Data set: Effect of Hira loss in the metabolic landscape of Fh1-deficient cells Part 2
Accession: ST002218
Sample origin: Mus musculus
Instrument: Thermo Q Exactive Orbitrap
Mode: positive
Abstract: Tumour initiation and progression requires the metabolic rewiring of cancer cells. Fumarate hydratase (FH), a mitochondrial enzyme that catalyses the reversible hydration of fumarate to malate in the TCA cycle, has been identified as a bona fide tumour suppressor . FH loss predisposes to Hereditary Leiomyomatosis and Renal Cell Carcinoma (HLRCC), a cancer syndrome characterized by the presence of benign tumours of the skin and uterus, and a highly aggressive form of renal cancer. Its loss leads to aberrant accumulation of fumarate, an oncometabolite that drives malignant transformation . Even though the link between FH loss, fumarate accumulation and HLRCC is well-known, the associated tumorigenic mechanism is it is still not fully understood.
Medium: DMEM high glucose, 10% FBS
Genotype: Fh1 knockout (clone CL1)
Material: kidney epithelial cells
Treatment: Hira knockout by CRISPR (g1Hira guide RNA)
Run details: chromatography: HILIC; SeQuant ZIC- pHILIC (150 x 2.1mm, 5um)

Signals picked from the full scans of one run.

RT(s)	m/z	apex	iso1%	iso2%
1293	228.232	1.4e5	-	-
1301	831.196	1.3e5	-	-
1302	98.984	7.5e5	-	-
1313	98.984	7.5e5	-	-
1315	404.187	6.4e5	21	-
1316	831.113	1.3e5	-	-
1318	372.232	8.2e5	30	-
1323	151.032	5.7e5	8	-
1325	831.281	1.4e5	-	-
1330	88.076	6.8e5	5	-
1343	98.984	7.2e5	-	-
1343	431.198	4.3e5	-	-
1347	288.149	4.1e5	24	-
1351	432.201	1.3e5	-	-
1355	144.982	7.4e5	-	-
1362	358.216	1.3e5	31	-
1364	98.984	6.9e5	-	-
1373	102.128	1.2e6	-	-
1373	79.021	1.0e6	-	-
1379	79.021	1.1e6	-	-
1385	128.953	1.2e6	-	-
1385	326.378	3.4e5	-	-
1392	79.021	1.0e6	-	-
1394	144.982	7.5e5	-	-
1394	98.984	7.1e5	-	-
1395	214.253	1.4e5	-	-
1397	88.076	6.4e5	-	-
1411	332.331	3.9e5	24	-
1412	228.268	9.6e5	-	-
1413	304.300	4.9e5	-	-
1416	88.076	6.1e5	-	-
1416	229.272	1.6e5	-	-
1421	305.303	1.3e5	-	-
1422	88.076	6.6e5	-	-
1424	79.021	1.0e6	-	-
1431	128.953	1.1e6	-	-
1433	146.165	1.1e6	-	-
1439	144.982	6.4e5	-	-
1447	79.021	1.1e6	-	-
1466	102.128	1.1e6	-	-
1468	98.984	6.3e5	-	-
1468	144.982	6.0e5	-	-
1472	88.076	5.9e5	-	-
1476	79.021	1.0e6	-	-
1479	98.984	5.8e5	-	-
1482	88.076	6.9e5	-	-
1489	102.128	1.1e6	-	-
1489	98.984	6.3e5	-	-
1496	79.021	9.2e5	-	-
